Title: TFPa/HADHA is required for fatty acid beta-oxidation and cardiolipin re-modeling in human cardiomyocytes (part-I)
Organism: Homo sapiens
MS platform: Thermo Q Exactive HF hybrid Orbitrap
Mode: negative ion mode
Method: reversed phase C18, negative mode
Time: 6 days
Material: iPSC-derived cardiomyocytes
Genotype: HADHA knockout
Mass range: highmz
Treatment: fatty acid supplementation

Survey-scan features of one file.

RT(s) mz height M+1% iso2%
37 1500.0041 1.6e5 96 49
200 1813.7192 1.3e6 117 72
200 1827.7335 9.2e5 123 106
200 1455.5260 3.1e5 88 41
201 1831.7186 4.6e5 48 17
201 1213.5522 2.0e5 86 37
201 1803.6900 4.9e5 113 101
215 1588.0136 4.5e5 97 -
215 1609.9954 3.8e5 92 59
217 1590.0255 5.3e5 92 50
217 1613.0122 1.7e5 120 86
217 1540.0134 3.4e6 92 46
217 1585.9924 3.3e5 86 -
218 1561.9942 1.1e6 92 -
218 1644.0015 1.6e5 95 57
226 1255.6939 1.3e5 69 27
226 1233.7126 6.7e5 67 27
226 1209.6695 1.9e5 69 59
226 1219.6971 1.4e5 66 26
226 1315.7166 1.3e5 67 25
230 1513.9948 1.8e5 90 -
231 1492.0139 3.6e5 84 41
231 1542.0294 8.7e5 92 47
231 1592.0440 6.7e5 93 -
231 1564.0109 4.5e5 95 -
231 1614.0261 3.5e5 97 -
231 1619.0623 1.8e5 46 17
233 1591.0265 2.4e5 - -
233 1616.0370 2.2e5 97 -
234 1594.0568 1.5e6 94 48
234 1518.0284 6.9e5 94 47
234 1589.0068 1.3e5 - -
234 1545.2811 1.3e5 - -
234 1544.0432 2.4e7 93 46
234 1544.2804 1.5e5 - -
234 1624.9823 1.4e5 84 59
235 1566.0239 2.4e6 90 -
235 1648.0299 3.3e5 94 55
235 1590.0214 2.8e5 - -
235 1580.0291 1.9e5 103 59
